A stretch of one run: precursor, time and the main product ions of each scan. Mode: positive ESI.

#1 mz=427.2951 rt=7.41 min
mz,intensity
123.078,7
139.072,6
285.811,5
298.801,6
301.276,6
408.386,6
425.200,6
425.306,9
427.299,100

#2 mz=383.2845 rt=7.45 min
mz,intensity
135.100,63
190.029,69
336.716,43
367.218,49
381.287,33
381.324,100

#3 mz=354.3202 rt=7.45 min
mz,intensity
75.024,10
77.007,13
79.013,7
83.084,5
93.039,7
95.015,7
101.042,5
103.057,9
113.082,7
117.077,7
135.085,10
147.081,5
313.288,23
329.289,5
331.303,100
331.700,5
332.307,26
338.343,6
349.281,6
350.328,7
352.258,7
354.319,34

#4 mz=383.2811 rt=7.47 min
mz,intensity
141.087,6
171.141,5
268.974,6
294.825,9
326.082,7
359.336,8
383.275,100

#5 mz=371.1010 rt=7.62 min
mz,intensity
91.061,10
167.054,16
204.184,8
256.943,7
265.019,13
281.050,19
283.030,6
284.028,7
285.010,65
285.042,6
286.009,7
287.008,8
299.024,7
301.009,9
355.071,100
356.064,27
357.063,13
366.833,7
369.261,8
369.366,9

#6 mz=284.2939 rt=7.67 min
mz,intensity
81.070,7
88.073,13
101.056,7
102.089,9
109.099,8
203.885,6
225.128,7
243.092,6
259.899,18
284.297,100

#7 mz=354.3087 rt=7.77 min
mz,intensity
77.006,7
79.014,12
93.037,8
111.115,12
115.057,7
118.079,7
124.120,11
131.087,6
169.139,6
181.141,8
267.252,8
274.880,6
295.285,12
304.262,9
313.297,14
314.287,9
329.279,6
331.301,100
332.303,25

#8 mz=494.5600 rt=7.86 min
mz,intensity
159.108,77
212.974,50
234.157,100
240.145,45
267.935,61
268.292,55
274.930,36
290.783,45
302.809,48
324.148,39
324.819,36
390.035,39
423.092,36
491.322,75
492.123,68
492.532,36

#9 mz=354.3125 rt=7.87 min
mz,intensity
75.024,16
77.006,5
107.051,14
114.076,5
117.076,10
121.069,9
131.088,14
141.162,6
147.073,6
149.136,5
163.896,7
195.209,6
216.111,5
283.242,6
310.315,9
313.291,15
331.118,5
331.247,9
331.303,100
332.308,13
349.316,9
354.317,54

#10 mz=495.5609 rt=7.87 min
mz,intensity
83.049,100
89.056,90
148.038,55
195.123,80
219.014,90
256.294,45
259.968,53
381.155,47
381.320,47
449.401,40
488.917,68
490.033,40
492.560,55

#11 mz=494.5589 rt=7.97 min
mz,intensity
231.016,100
232.886,100
270.311,100
381.334,88
430.036,67
442.969,96
491.728,71
492.508,75

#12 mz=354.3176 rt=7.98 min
mz,intensity
75.023,9
93.035,7
95.014,9
113.077,6
117.071,11
131.087,8
135.090,10
139.077,14
145.114,8
147.085,17
153.092,8
175.154,11
179.078,7
205.200,9
208.851,8
292.693,11
295.298,7
312.281,8
313.287,21
331.303,100
332.305,51
354.322,39

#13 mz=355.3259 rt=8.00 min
mz,intensity
75.031,8
77.006,14
95.017,6
96.088,9
118.071,6
131.088,7
139.144,6
149.101,8
177.133,7
177.161,8
239.870,7
273.783,6
285.012,6
313.297,38
314.298,6
331.303,100
332.309,23
332.755,7
333.299,9
349.317,10
353.248,6
355.322,17

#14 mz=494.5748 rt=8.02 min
mz,intensity
89.061,6
159.122,7
162.893,5
174.078,6
254.798,7
261.116,5
331.088,4
333.007,5
347.186,3
370.231,3
423.831,7
447.118,4
463.372,5
475.326,7
492.554,11
494.569,100

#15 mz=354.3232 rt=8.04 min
mz,intensity
75.026,19
77.004,7
95.019,7
113.027,4
113.077,7
113.136,4
117.070,5
131.088,8
136.081,5
177.167,4
229.205,4
250.048,6
293.267,6
295.283,7
313.294,14
314.298,13
331.304,100
332.307,14
337.321,4
349.309,7
350.314,4
354.319,54

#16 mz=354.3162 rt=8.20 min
mz,intensity
75.025,11
77.002,7
89.041,7
95.015,32
121.064,8
129.072,8
131.087,13
135.082,15
149.096,8
223.100,14
286.168,7
299.065,7
310.326,11
313.288,17
314.298,7
331.163,11
331.300,100
332.306,21
336.262,9
349.307,7
350.318,14
354.318,21

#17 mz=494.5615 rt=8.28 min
mz,intensity
91.052,4
133.082,3
137.009,5
309.246,4
451.655,5
476.316,4
476.383,9
492.374,5
492.503,4
492.556,6
494.562,100

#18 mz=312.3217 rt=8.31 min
mz,intensity
109.098,10
121.885,10
176.149,10
177.116,6
238.181,10
310.281,6
310.309,8
310.330,9
312.324,100

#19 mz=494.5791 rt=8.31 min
mz,intensity
81.032,57
99.080,86
113.131,83
115.076,91
229.161,49
270.322,51
381.320,57
437.134,57
437.270,57
454.704,100
475.302,57
481.375,91
490.413,69
492.546,91

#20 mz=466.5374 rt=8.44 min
mz,intensity
162.905,8
195.030,6
224.068,5
251.222,10
284.176,6
410.495,13
422.096,8
450.466,5
464.520,5
466.537,100

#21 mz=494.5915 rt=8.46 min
mz,intensity
111.116,55
155.016,57
183.210,69
194.148,64
201.057,57
242.290,55
257.807,55
271.321,43
276.096,81
278.209,79
284.808,57
284.879,93
311.176,100
343.319,43
385.161,71
447.227,62
465.375,38

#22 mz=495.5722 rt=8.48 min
mz,intensity
133.086,13
148.119,14
169.082,10
171.009,15
196.926,14
203.131,16
231.211,11
253.251,9
258.234,14
267.169,10
270.319,11
311.262,8
357.168,16
408.732,11
456.856,12
475.400,11
492.542,10
493.221,11
493.532,12
493.564,22
495.571,100

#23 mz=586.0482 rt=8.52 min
mz,intensity
87.043,10
99.077,6
117.086,6
199.129,7
207.985,6
229.143,6
257.140,7
258.901,6
266.182,5
288.942,8
289.958,7
311.949,8
331.951,9
349.960,6
475.963,5
475.995,6
504.026,6
558.017,69
559.018,8
582.374,14
583.362,11
586.052,100

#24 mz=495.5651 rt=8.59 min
mz,intensity
87.044,10
159.011,9
187.149,9
206.114,7
242.286,17
270.311,16
284.811,11
285.345,13
302.813,10
365.210,9
426.330,6
457.069,8
493.319,10
495.571,100

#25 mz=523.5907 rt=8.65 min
mz,intensity
89.061,100
147.118,63
169.927,97
190.898,74
208.906,58
219.111,84
225.050,74
228.018,68
244.164,87
245.050,66
271.320,66
287.254,74
292.053,74
380.751,92
422.830,55
437.850,58
439.848,61
440.854,82
457.431,58
508.414,82
520.592,66
521.348,58

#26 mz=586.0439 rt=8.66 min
mz,intensity
115.108,8
128.089,8
167.939,8
175.131,8
210.919,9
254.931,10
265.093,12
270.939,9
289.949,8
290.006,8
307.072,8
311.946,8
349.967,8
413.980,16
455.990,19
475.989,26
558.017,100
559.021,23
582.367,8
583.435,17
583.475,10
586.044,100

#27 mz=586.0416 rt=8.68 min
mz,intensity
86.095,7
115.075,8
156.144,11
169.062,9
187.138,8
233.178,9
241.954,9
252.910,7
258.248,11
266.006,7
267.941,9
349.965,8
362.142,9
413.998,18
455.986,11
475.992,12
490.311,9
543.914,8
558.018,100
559.008,9
582.872,18
583.372,21

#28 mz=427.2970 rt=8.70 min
mz,intensity
99.077,79
128.985,52
177.092,76
243.151,64
262.840,97
289.208,100
381.252,91
384.734,48
385.307,100
409.382,64
411.357,61
424.439,58
425.414,55

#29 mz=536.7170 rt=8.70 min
mz,intensity
99.072,10
117.090,12
137.107,8
166.133,8
194.993,6
224.064,6
254.236,13
281.301,9
282.254,8
282.281,100
283.283,24
299.309,19
300.312,10
355.071,7
357.065,10
363.143,7
371.095,8
373.104,7
408.309,7
417.256,7
463.183,7
483.359,9

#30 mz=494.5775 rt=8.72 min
mz,intensity
85.099,83
89.061,80
90.974,66
98.982,71
109.064,80
149.058,100
162.812,49
194.112,80
261.226,60
270.301,77
283.154,91
293.215,60
295.149,51
325.794,57
327.202,77
353.262,100
409.101,54
413.322,60
474.338,86
477.811,57
491.332,91
492.557,80

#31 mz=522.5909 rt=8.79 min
mz,intensity
81.032,13
124.089,7
149.047,14
175.135,11
185.151,12
190.902,20
195.054,10
253.185,9
255.111,7
263.794,7
282.813,9
317.081,9
343.177,7
371.317,8
477.782,10
503.310,8
519.246,7
519.322,10
519.730,13
520.506,8
520.581,21
522.597,100

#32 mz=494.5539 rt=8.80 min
mz,intensity
157.051,65
198.015,57
241.270,57
309.966,89
324.111,86
372.253,59
395.304,95
433.212,65
439.189,46
452.017,68
464.431,46
491.814,68
492.576,100

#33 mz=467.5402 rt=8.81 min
mz,intensity
126.057,17
134.083,13
205.964,27
223.058,19
277.047,25
301.056,11
310.117,21
312.133,19
329.207,14
382.751,14
421.358,17
467.537,100

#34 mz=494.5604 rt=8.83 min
mz,intensity
86.104,5
99.081,4
155.020,4
160.906,3
169.097,3
183.208,3
192.187,3
242.116,4
242.277,2
243.295,4
283.270,3
307.103,3
355.199,4
381.379,3
405.326,3
451.176,5
487.682,3
492.319,5
494.568,100

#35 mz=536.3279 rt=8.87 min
mz,intensity
87.041,9
100.118,9
101.059,10
175.133,10
177.010,11
233.174,10
253.047,23
254.046,15
282.279,100
283.284,8
284.050,8
299.311,32
326.332,11
365.163,37
365.233,9
366.178,12
372.127,9
421.232,21
422.229,11
477.288,15
478.295,19
499.286,15

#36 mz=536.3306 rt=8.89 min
mz,intensity
117.093,10
133.087,8
209.003,9
223.060,10
225.164,10
250.868,9
281.295,24
282.278,100
283.281,15
292.162,10
299.308,18
309.098,14
315.277,9
327.123,9
359.227,9
365.169,17
366.165,9
372.103,17
421.235,19
440.338,10
481.835,8
534.323,12

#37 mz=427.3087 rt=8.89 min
mz,intensity
97.061,86
114.091,100
118.060,71
151.146,93
175.133,89
209.064,86
214.269,82
215.086,89
258.892,57
307.166,96
386.734,71

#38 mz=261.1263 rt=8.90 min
mz,intensity
92.055,11
244.208,7
248.093,9
254.882,11
259.284,8
261.128,100

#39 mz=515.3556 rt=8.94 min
mz,intensity
87.040,8
133.083,6
181.947,5
185.157,8
190.895,8
229.140,9
248.981,7
283.260,5
284.263,9
332.200,7
344.765,8
347.862,5
356.895,8
469.999,7
470.373,7
512.495,11
513.506,5
515.359,100

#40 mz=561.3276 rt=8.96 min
mz,intensity
84.047,11
99.076,9
128.082,12
166.125,10
173.135,12
177.035,13
185.118,12
186.085,10
198.958,8
211.927,12
282.193,17
282.275,31
310.312,22
325.778,9
372.245,10
380.261,10
457.235,11
515.332,15
558.389,13
559.381,86
559.489,14
561.326,100

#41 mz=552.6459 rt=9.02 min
mz,intensity
77.079,9
93.071,6
99.076,6
111.117,5
117.091,5
137.093,7
161.078,5
186.049,4
186.117,8
190.900,15
219.125,4
268.235,5
282.283,7
289.817,4
313.284,6
382.749,5
388.143,7
393.184,5
484.549,6
539.411,5
549.629,4
550.628,100

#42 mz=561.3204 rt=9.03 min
mz,intensity
87.041,5
90.974,8
133.080,5
135.114,7
156.985,5
175.131,6
190.898,5
201.089,10
208.028,7
282.274,6
291.217,5
310.310,32
359.710,9
369.219,6
385.036,6
457.280,6
515.316,15
544.488,6
545.519,6
559.379,75
559.523,15
561.322,100

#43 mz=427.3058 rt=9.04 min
mz,intensity
163.112,6
193.158,13
199.113,12
259.059,7
384.726,7
425.287,6
427.300,100

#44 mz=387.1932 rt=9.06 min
mz,intensity
115.963,7
118.083,7
147.118,7
185.083,14
202.066,8
204.132,5
223.068,7
225.056,9
283.157,6
311.061,10
339.352,5
341.189,17
355.059,7
384.984,12
385.210,6
385.264,20
385.297,13
385.344,8
387.198,100

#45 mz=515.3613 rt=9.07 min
mz,intensity
86.096,9
121.076,7
138.053,7
190.900,7
198.883,4
219.139,7
227.074,6
239.233,8
256.268,7
283.268,4
333.118,7
403.249,7
411.279,5
472.137,11
512.384,7
512.562,9
513.125,5
513.356,15
513.516,21
515.359,100

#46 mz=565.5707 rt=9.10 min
mz,intensity
117.088,13
122.106,3
190.185,4
229.168,3
281.298,11
282.247,6
282.279,50
283.287,10
291.229,4
295.221,3
299.306,14
300.307,10
309.329,13
310.310,61
311.318,15
327.336,19
328.333,3
557.435,3
562.325,6
563.329,6
563.372,9
565.569,100

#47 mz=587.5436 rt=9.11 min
mz,intensity
81.031,11
87.047,13
100.080,11
109.100,12
132.073,12
207.098,12
245.939,15
247.831,16
255.026,11
289.941,14
290.933,17
310.302,12
312.953,10
316.939,13
393.963,15
475.983,18
494.007,12
557.869,11
558.007,59
559.028,11
585.985,21
587.545,100

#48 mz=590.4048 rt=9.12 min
mz,intensity
87.043,21
123.084,15
135.095,12
175.133,25
186.125,9
200.065,13
203.128,9
207.029,11
309.329,15
310.313,51
350.984,10
361.163,9
380.863,8
443.305,11
531.230,12
559.046,10
559.450,8
587.067,13
587.468,12
587.549,100
588.550,37
590.403,40

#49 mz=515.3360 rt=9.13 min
mz,intensity
89.060,37
168.915,19
190.902,50
215.056,34
256.265,100
283.249,31
284.796,22
298.184,25
313.170,22
338.260,18
384.352,21
399.241,23
411.266,17
427.254,21
430.955,17
470.307,22
480.394,22
512.351,29
512.487,47
513.332,17
513.378,20
513.508,22

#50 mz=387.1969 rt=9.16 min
mz,intensity
80.945,9
87.044,9
190.901,7
209.011,7
229.125,6
286.227,5
330.165,7
341.194,23
342.194,9
343.210,5
385.263,14
385.292,22
387.199,100

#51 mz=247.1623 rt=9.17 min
mz,intensity
124.059,9
124.086,100
148.085,10
165.112,5
193.121,9
229.094,9
247.164,15

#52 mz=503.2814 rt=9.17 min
mz,intensity
111.046,5
117.086,7
135.121,5
189.074,6
192.904,5
207.116,7
229.153,7
233.105,5
240.826,7
296.921,7
335.085,6
341.197,13
399.227,7
400.237,5
446.687,9
457.142,5
457.273,8
459.283,7
459.359,9
501.368,7
501.464,5
503.281,100

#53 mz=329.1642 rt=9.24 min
mz,intensity
91.063,53
91.084,68
133.101,97
155.109,50
161.127,66
218.036,89
229.078,55
281.165,100
283.146,79
327.206,53
327.359,55
327.387,66

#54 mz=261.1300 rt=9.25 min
mz,intensity
174.096,7
180.876,6
203.068,5
220.901,6
259.107,7
259.245,7
261.131,100

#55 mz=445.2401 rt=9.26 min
mz,intensity
81.073,11
125.976,12
141.016,6
141.130,14
151.151,10
225.050,10
235.149,13
245.118,10
277.114,15
316.108,8
340.344,10
341.198,7
361.139,5
399.225,16
399.453,14
429.082,6
429.173,7
442.062,6
442.886,9
443.296,25
443.332,65
445.241,100

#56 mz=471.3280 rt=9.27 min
mz,intensity
165.099,4
174.077,7
297.084,6
300.839,9
301.130,7
321.218,4
347.277,5
391.103,4
409.324,5
427.369,5
428.249,4
468.271,4
468.442,3
468.527,3
469.110,5
469.195,7
469.241,4
469.313,5
469.520,5
471.329,100

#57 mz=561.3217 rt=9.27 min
mz,intensity
99.083,4
281.296,7
282.279,48
299.313,6
309.323,9
309.716,3
310.311,100
311.311,10
327.337,14
515.324,3
526.770,3
559.147,3
559.382,52
559.518,10
559.555,4
561.325,34

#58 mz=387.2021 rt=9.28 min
mz,intensity
167.104,6
198.884,4
207.116,6
218.104,5
261.163,4
269.029,4
280.033,4
283.151,5
295.220,4
311.214,4
339.346,8
341.198,12
342.202,5
343.196,6
360.197,4
383.286,5
384.925,4
385.252,51
385.293,22
385.332,10
387.204,100

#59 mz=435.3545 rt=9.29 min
mz,intensity
98.984,100
99.115,8
113.119,11
176.150,7
183.996,7
192.908,9
199.174,11
207.033,13
265.065,7
278.206,11
283.117,6
311.291,9
316.104,7
320.216,5
345.189,8

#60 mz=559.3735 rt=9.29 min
mz,intensity
87.041,84
90.981,64
203.128,41
208.904,52
217.197,52
223.063,36
226.934,59
261.072,34
262.964,48
284.195,100
298.136,41
301.272,46
310.323,54
348.990,63
415.214,39
416.760,36
440.848,54
457.283,36
513.161,54
533.089,46
556.383,34
557.745,43

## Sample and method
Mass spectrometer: maXis
Study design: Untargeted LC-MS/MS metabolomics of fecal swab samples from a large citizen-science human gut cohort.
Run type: blank
Project: AmericanGut3K dataset
